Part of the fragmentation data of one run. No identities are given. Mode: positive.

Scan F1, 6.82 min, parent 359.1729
359.1756:999 297.8972:135 338.9318:113 257.0804:107 311.0708:104 290.8937:101 357.2602:97 131.0021:94 347.8979:91 156.0342:88 317.9615:85 163.0741:82 351.3386:82 220.9337:79 256.9065:79 326.0530:79 331.3863:79 348.8197:79

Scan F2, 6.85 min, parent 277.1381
277.1396:999 156.0373:176 234.9543:67 252.9717:57 93.0705:44 131.0034:40 235.9467:37 149.0118:31 275.2744:30 123.0213:28 167.0249:27 229.9940:26 239.9305:26 254.9576:26 79.0573:25 157.0342:24 256.0155:24 250.0595:24

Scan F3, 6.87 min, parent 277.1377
277.1383:999 275.2727:131 253.0108:126 252.9646:108 216.9601:101 231.9359:93 234.9498:93 253.9778:83 114.0255:75 191.0272:75 118.0283:73 256.9568:73 99.9886:70 158.0388:70 254.9324:68 156.0359:65 165.0523:65 175.0430:63

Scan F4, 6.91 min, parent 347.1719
347.1715:999 125.0564:128 114.9191:125 344.0229:115 127.0387:100 156.0372:100 176.9946:91 228.0603:91 282.1306:91 190.9822:81 237.0590:81 311.0601:78 332.2198:78 331.2200:75 136.9235:72 266.1434:72 315.0386:72 81.0294:69

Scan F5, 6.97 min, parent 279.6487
184.0729:999 240.1001:450 120.0278:395 137.0589:395 226.0263:362 172.9567:329 213.9606:329 216.9743:307 239.9474:307 112.9920:296 121.1499:296 198.9721:285 217.0706:285 254.9945:285 167.0453:274 257.0242:274 192.9520:263 203.9370:263

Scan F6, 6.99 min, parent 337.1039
337.1015:999 312.9243:222 313.8947:89 297.0390:83 300.9622:78 258.9284:72 308.9027:72 283.0420:69 283.1654:69 289.8511:66 332.9204:63 267.9097:60 276.9026:60 294.9146:60 335.2630:55 128.9820:52 331.2206:52 165.0903:49

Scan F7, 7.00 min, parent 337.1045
337.1026:999 308.9133:135 265.8861:97 306.9823:89 147.0005:81 196.0990:79 252.9223:79 111.0806:73 294.6924:70 313.0074:70 121.0237:68 147.1181:68 284.8647:68 290.8936:68 129.0712:65 326.0992:65 187.0427:60 310.0666:60

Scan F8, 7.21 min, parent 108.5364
96.0102:999 95.0366:409 106.0317:397 95.0116:363 94.0126:318 97.0288:307 104.0339:284 87.0043:272 97.0092:261

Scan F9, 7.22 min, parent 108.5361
98.5130:999 97.5131:175 98.5565:81 87.0022:71 96.0096:66 98.8388:46

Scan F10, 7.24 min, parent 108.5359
87.0028:999 99.0111:837 105.0116:378 96.0087:257

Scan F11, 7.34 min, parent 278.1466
278.1451:999 156.0383:219 231.9343:136 112.9960:114 130.9951:108 206.1249:105 233.0288:105 125.0208:95 221.1264:95 82.0370:92 130.0158:92 270.9569:92 193.9487:89 230.9358:89 250.9131:89 166.9323:86 96.0887:82 151.0252:82

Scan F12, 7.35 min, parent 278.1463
278.1472:999 156.0368:285 149.0129:150 254.9426:142 147.0293:119 248.9404:95 167.0212:89 241.1023:87 221.9278:71 253.0692:71 131.0019:69 126.9630:67 249.9473:63 80.9501:59 219.0056:59 133.0940:53 145.0247:53 203.0233:53

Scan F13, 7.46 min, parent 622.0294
622.0311:999 488.0215:139 291.9435:132 340.8312:114 391.8116:114 412.0724:114 549.4982:114 604.6935:114 462.8485:107 483.0128:107 552.7863:100 220.9407:96 403.8579:96 548.2188:96 337.1197:92 359.8758:92 377.8680:92 418.8067:92

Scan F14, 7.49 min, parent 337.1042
337.1006:999 335.1904:145 310.1021:114 335.2189:107 135.1132:96 258.9232:96 306.9045:96 274.9302:90 310.9120:90 327.6647:86 291.8938:83 259.0840:79 133.0171:72 254.8969:69 321.7650:69 290.8945:65 290.9425:62 323.9006:62

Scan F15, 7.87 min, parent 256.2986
252.9480:999 205.0506:687 216.0849:634 229.0450:537 221.9395:483 233.0481:387 165.0447:376 232.9281:311 241.0717:311 130.0766:279 195.1466:279 217.0301:269 217.0539:247 202.0876:236 179.0477:226 217.0066:226 189.0576:215 212.9848:215

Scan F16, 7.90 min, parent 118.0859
118.0868:999 118.1219:58 116.9715:39

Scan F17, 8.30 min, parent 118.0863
118.0850:999 108.5143:65

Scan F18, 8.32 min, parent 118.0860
118.0855:999 96.5161:101

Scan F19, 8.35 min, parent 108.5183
98.5129:999 97.5162:175 98.4755:115 85.5052:97 95.5078:72

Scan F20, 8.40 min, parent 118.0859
118.0856:999 118.0107:111 117.9583:101

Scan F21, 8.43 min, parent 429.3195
429.3202:999 229.0723:88 338.9128:70 394.1673:66 411.8526:55 382.9043:54 297.8002:52 363.3820:52 299.8867:48 337.4006:48 346.3271:48 190.9140:45 376.8940:45 381.0766:45 163.1154:43 345.8270:43 353.0290:43 359.8700:43

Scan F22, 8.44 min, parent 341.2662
341.2691:999 278.8628:138 225.9123:114 297.1651:111 229.0948:104 339.0434:100 296.8778:97 281.0761:90 138.9171:86 331.2277:86 269.9219:83 290.8895:83 270.0690:80 252.0349:69 284.2205:69 313.1860:69 248.9391:62 299.9047:62

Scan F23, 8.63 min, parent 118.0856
118.0843:999 96.9969:102

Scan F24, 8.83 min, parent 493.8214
493.8200:999 366.7419:52 250.1647:42 310.2017:40 389.2654:35 479.8158:35 319.9191:31 345.2342:31 423.2889:29 288.0915:28 373.7611:28 311.1434:26 337.2302:26 334.1270:24 430.3293:24 436.7415:24 251.1038:24 226.1465:23

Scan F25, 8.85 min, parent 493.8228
493.8194:999 480.3260:26 297.7025:19 479.8136:18 478.5327:17 303.1736:17 268.1514:16 364.2357:15 423.7843:15 480.8547:13 293.6938:12 311.1867:12 316.6986:12 231.1350:11 344.1411:11 319.1984:11 371.7312:11 469.1524:11

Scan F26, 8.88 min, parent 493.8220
493.8181:999 446.8476:107 413.3248:89 281.1538:83 440.8119:81 458.0209:77 385.8185:68 213.8307:66 288.9177:66 232.0594:64 405.0320:64 240.0787:62 336.8732:60 437.9519:58 461.2702:58 255.1476:54 339.7112:52 406.2241:52

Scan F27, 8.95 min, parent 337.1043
337.1047:999 335.1868:213 308.9096:153 290.1217:149 234.2203:136 287.1989:119 136.0065:115 147.1211:111 154.9993:111 232.9284:111 159.0051:106 181.0019:106 327.3696:106 323.3853:102 325.1436:102 146.9947:98 169.0054:98 174.9945:98

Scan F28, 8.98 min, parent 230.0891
175.0378:999 230.0870:991 187.0407:767 185.0490:711 159.0419:495 147.0441:360 212.9300:304 214.0629:296 219.9784:296 171.0454:280 208.0595:264 207.0627:232 218.0267:232 214.0874:224 214.9525:216 183.0368:208 194.0509:208 89.0661:200

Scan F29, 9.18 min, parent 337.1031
295.9003:999 305.3375:836 308.9093:836 99.9845:527 100.9135:509 327.8875:509 313.3538:472 151.0152:454 149.0548:436 260.9113:436 329.8874:418 217.0522:382 216.8673:363 313.0820:363 214.9684:345 321.8791:309 312.8778:254 332.0398:254

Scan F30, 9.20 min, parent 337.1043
337.1034:999 228.9264:149 296.0898:102 335.1770:87 86.0962:82 331.2158:73 332.3660:73 301.9983:67 305.0866:67 213.0324:64 165.0774:52 272.8846:52 277.2131:52 212.8645:50 290.8865:38 319.1805:38 324.9823:35

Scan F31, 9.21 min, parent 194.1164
194.1144:999 161.0382:304 179.0458:185 153.9580:116 133.0683:106 172.1138:103 170.0407:96 173.0410:93 133.9691:86 190.9745:86 107.0503:76 151.9836:76 124.0350:73 187.9592:60 151.0474:40

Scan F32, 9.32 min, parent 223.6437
212.1368:999 203.1308:455 149.0115:254 167.0260:148 131.0008:145 200.9726:133 137.9621:130 194.1492:127 100.9941:102 126.9682:102 199.9970:99 95.0866:93 169.0330:84 186.0508:84 201.0811:80 105.0333:77 211.1117:74 199.9794:71

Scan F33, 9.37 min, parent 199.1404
174.9718:999 190.1346:679 176.9737:542 179.1315:469 184.0676:419 142.9593:407 187.8613:345 199.1400:345 186.1207:308 86.0568:247 105.0583:247 123.9609:247 177.0284:234 141.0252:173 155.9738:160 156.9666:160 170.1341:160

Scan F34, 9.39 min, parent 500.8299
500.8286:999 317.2033:41 430.7876:25 331.1992:25 373.7460:23 486.8335:22 345.7343:18 491.8194:16 261.1602:15 378.7335:15 430.2813:15 317.6961:14 387.7423:13 255.1524:13 487.3349:12 444.2841:11 321.6869:10 322.2000:9

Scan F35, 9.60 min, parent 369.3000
369.2998:999 356.8641:110 339.6879:107 283.8628:104 337.1133:85 240.9061:82 279.9061:82 323.3789:82 329.8852:82 350.3802:79 309.1853:76 285.8150:73 254.8609:71 291.9142:65 310.9488:62 333.9027:62 207.0647:59 327.8511:56

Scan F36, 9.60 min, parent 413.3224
413.3198:999 354.8766:111 393.8680:97 251.9988:94 372.8838:92 375.8437:89 380.8585:87 180.1536:84 332.1692:82 344.0314:82 357.8564:80 383.2184:80 213.0553:77 263.0681:77 330.0932:77 378.8482:70 298.3407:68 332.8629:68

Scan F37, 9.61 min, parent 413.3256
413.3259:999 370.8870:151 378.0752:135 314.8705:118 393.8763:118 243.1043:106 290.8894:106 398.8646:106 81.0684:102 389.8482:102 171.0920:98 366.0662:98 281.1357:94 303.0175:94 372.8723:94 393.0432:90 249.8346:86 290.9164:86

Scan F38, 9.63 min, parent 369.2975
369.2994:999 277.1298:112 362.8940:112 360.2877:109 288.8545:88 350.2576:85 280.0537:82 327.8853:82 162.9986:79 204.1147:79 294.3544:79 244.0575:76 343.8890:73 207.0149:71 211.0512:68 329.1778:68 220.9504:65 365.8335:65

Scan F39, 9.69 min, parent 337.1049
337.1033:999 303.8911:135 252.9148:93 288.8506:93 275.8978:89 310.8994:85 161.0116:77 270.8396:70 293.6792:58 328.9029:54 273.1799:50 277.2904:50

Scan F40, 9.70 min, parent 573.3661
241.2166:999 187.0974:375 242.2197:232 427.3031:212 511.2062:184 375.3949:171 373.1839:167 533.0265:163 430.9806:159 503.2689:155 366.0110:139 392.8145:139 229.0895:130 487.7856:126 187.0602:122 535.5087:122 94.0107:118 341.9336:118

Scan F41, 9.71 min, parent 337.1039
337.1019:999 189.0616:137 308.9166:127 187.0201:70 327.8646:70 220.0783:63 235.8575:60 323.9551:58 233.1934:56 322.3907:46 335.1379:46 280.1009:44 268.8801:42 287.1214:42 140.9622:39 242.9119:37 277.1017:37 313.1964:35

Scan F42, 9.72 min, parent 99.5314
97.0101:999 97.0269:586 88.0509:206 88.0244:190 88.0027:156 96.0079:123 97.1207:106

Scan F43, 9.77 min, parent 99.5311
97.0109:999 96.0108:587 97.0307:330 88.0246:258 86.9401:206

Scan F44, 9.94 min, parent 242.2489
201.0567:999 159.0350:907 131.0482:777 189.0564:703 206.9547:685 213.0508:537 150.9711:481 200.0939:481 143.0469:426 187.0725:426 197.0547:426 201.0893:407 220.9084:407 176.9177:389 115.0570:370 139.1520:370 203.1017:370 167.1559:333

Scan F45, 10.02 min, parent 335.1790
335.1813:999 261.0631:308 331.2063:259 309.9120:189 227.0234:184 242.2274:184 221.0388:174 189.0933:169 277.1607:159 274.2097:154 243.0583:144 281.0869:139 203.0270:129 233.1148:129 271.8656:124 95.0851:119 188.9123:119 251.1468:114

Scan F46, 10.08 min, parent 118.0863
118.0866:999 117.9782:141 117.9567:132 116.9679:91

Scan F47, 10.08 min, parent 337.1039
337.1063:999 335.2237:719 331.2129:414 303.2585:272 312.2417:240 312.7455:219 335.1758:203 313.2185:199 303.2372:183 275.2658:162 276.9200:154 293.8745:134 241.2163:130 113.1364:122 166.1623:118 314.2082:118 111.1161:114 314.7516:106

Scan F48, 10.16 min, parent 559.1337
559.1299:999 379.0501:59 433.8277:59 443.8260:59 320.8782:52 514.7511:52 544.1964:52 483.9973:47 373.1094:45 375.0956:45 481.7869:45 306.8912:44 307.1454:44 336.7753:44 89.0491:42 361.1578:40 404.0856:40 470.8278:40

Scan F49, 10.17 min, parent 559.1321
559.1312:999 373.1071:29 474.7942:22 281.8807:21 237.9570:21 454.2962:20 492.7533:20 496.7553:20 260.1059:19 266.2619:19 297.0839:19 531.4303:19 190.0699:18 499.0160:18 510.3770:18 268.9979:18 368.8646:18 464.8183:18

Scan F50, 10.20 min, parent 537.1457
371.1015:999 355.0692:758 223.0647:635 285.0098:610 373.0923:381 225.0406:372 372.0973:330 297.0849:279 281.0507:275 300.0611:241 227.0198:224 356.0641:207 511.0071:207 286.0230:182 299.0587:174 437.4740:157 149.0417:152 288.9224:144

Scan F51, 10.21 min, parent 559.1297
559.1312:999 372.0993:45 225.0637:38 373.0983:28 224.0623:27 432.3680:26 497.1761:26 348.3734:25 429.3046:24 437.2782:23 550.7845:23 130.9989:23 332.8494:23 383.8381:23 449.1605:22 504.7852:22 552.0417:22 308.8712:21

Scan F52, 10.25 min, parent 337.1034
337.1000:999 230.8997:128 316.1774:128 243.1015:124 179.0358:111 302.9068:111 308.9101:111 335.2777:107 192.9119:102 296.3336:85 198.0679:81 320.9032:81 143.9861:73 329.8637:73 98.9758:68 324.9611:55

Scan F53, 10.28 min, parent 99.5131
99.5091:999 97.0099:764 76.8186:409 88.5253:287 90.5238:278 81.5215:260

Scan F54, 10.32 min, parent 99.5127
97.0093:999 88.0065:449 89.0006:434 79.0026:391

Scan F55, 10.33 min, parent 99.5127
97.0103:999 99.5110:468 92.6578:234 87.9998:126

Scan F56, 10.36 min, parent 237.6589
226.1486:999 167.0224:474 149.0118:439 131.0014:413 217.1484:208 213.9188:151 185.0394:122 214.9575:108 224.0888:104 100.9925:101 85.1029:93 233.9376:93 96.0894:86 90.9426:72 210.9112:65

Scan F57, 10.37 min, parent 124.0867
124.0883:999 97.0450:58 115.9522:44 116.9756:44 115.9654:40

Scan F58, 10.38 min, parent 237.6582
226.1506:999 167.0214:506 217.1482:472 149.0130:339 131.0000:281 112.9941:122 208.1472:119 148.9762:114 221.9660:93 137.0125:87 115.0415:61 85.0885:58 97.1024:56 166.9902:56 172.9067:53 129.0079:50 150.0118:50 210.9198:45

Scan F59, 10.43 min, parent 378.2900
378.2868:999 355.1264:350 374.2376:335 174.8847:255 112.0315:248 112.9870:233 376.0466:226 347.8497:219 83.0845:211 167.0193:211 189.0564:211 341.2873:211 282.8949:190 331.8665:190 360.8592:190 123.1110:182 254.1647:175 319.3541:168

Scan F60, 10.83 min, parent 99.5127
97.0111:999 97.0299:376 89.0006:238 82.0661:211

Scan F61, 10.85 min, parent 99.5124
97.0092:999 97.0279:132 89.0054:116 74.9382:83

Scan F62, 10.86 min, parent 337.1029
337.1071:999 334.1432:205 329.9784:175 254.8633:166 172.0099:156 288.8979:132 187.0457:97 270.9036:93 222.9118:83 276.0315:83 291.8658:83 169.8876:78 333.6680:54

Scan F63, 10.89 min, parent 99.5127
88.0047:999 97.0087:975 89.0016:828 87.0034:779 97.0555:731 88.0213:658 89.9530:487

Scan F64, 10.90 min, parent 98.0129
88.0233:999 88.0026:764

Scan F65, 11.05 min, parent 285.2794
279.9026:999 261.8969:852 263.8917:548 123.1214:421 251.9172:401 107.0741:382 193.0272:343 210.8875:333 243.8834:284 283.2490:255 243.9181:245 232.8894:235 260.9760:235 95.0857:225 215.8916:225 233.8911:225 246.9026:215 281.8952:215

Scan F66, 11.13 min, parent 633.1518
633.1492:999 373.1001:70 372.0944:32 371.1025:30 225.0632:30 447.1262:27 207.0349:21 226.0409:21 357.0651:20 277.1808:19 374.0970:19 298.0787:18 225.0415:18 137.1388:16 375.7307:16 631.4620:16 286.0009:14 299.0632:14

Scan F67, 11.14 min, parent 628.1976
371.1022:999 355.0708:650 372.1061:493 225.0432:459 397.3855:392 285.0081:359 223.0607:322 299.0567:319 356.0721:271 297.0838:188 398.3898:168 373.0963:158 445.1170:137 300.0697:121 357.0646:114 625.7239:114 325.1675:107 446.1293:107

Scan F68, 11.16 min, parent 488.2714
488.2729:999 335.1912:606 317.1800:244 349.1592:141 81.0688:98 268.1400:98 336.1893:75 195.1477:61 85.0272:59 225.0747:59 435.0140:57 321.0513:55 107.0889:54 233.0344:52 338.1900:52 358.1526:52 107.9658:50 245.0430:50

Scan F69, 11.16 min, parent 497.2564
335.1504:999 494.5645:990 495.5672:649 201.0030:327 332.1561:298 336.2628:279 337.1436:265 189.0036:256 405.2737:241 279.0893:218 191.0091:199 243.2252:199 336.1524:194 369.2432:189 497.2490:189 145.9826:185 225.0449:185 227.0352:185

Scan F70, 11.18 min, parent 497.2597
494.5695:999 335.1518:818 337.1461:600 189.0036:494 332.1576:449 495.5717:383 174.9895:379 225.0406:353 281.0883:353 495.7528:348 243.0573:333 335.2599:323 137.9990:303 336.1490:293 226.0427:257 261.2216:252 203.0199:237 166.9984:227

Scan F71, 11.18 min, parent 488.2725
488.2718:999 335.1901:406 317.1830:207 318.1816:82 336.1923:68 349.1567:57 350.1588:36 320.7210:33 219.0157:33 367.1261:30 123.1164:27 199.0587:27 187.7917:26 76.8748:25 133.0619:25 161.0125:24 207.0169:23 228.0742:23

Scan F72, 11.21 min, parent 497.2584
335.1512:999 494.5706:790 332.1581:404 495.5724:395 261.2262:218 185.0115:204 335.2481:200 142.9967:173 461.2978:173 110.1026:164 336.1453:159 262.2246:154 337.0812:154 85.0325:150 164.9942:145 204.9976:145 208.0022:141 237.0436:141

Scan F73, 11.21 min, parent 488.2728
488.2726:999 335.1873:245 318.1800:167 256.9800:140 349.1533:128 336.1980:124 228.0593:120 466.0363:120 79.0563:113 243.0765:113 240.9222:109 481.7715:109 250.8606:105 396.9857:101 468.5470:101 229.9037:97 337.1901:97 205.9057:89

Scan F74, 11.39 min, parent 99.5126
97.0115:999 99.5109:600 98.0081:202

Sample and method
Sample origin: Citrus sinensis
Mass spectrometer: maXis 4G
Preparation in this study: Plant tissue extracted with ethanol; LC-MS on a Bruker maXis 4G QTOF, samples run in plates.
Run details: material: Budwood; hlb disease rating: 3.5; strain: Parson Brown; genotype: rootstock: Sour Orange; health: Sick
Project: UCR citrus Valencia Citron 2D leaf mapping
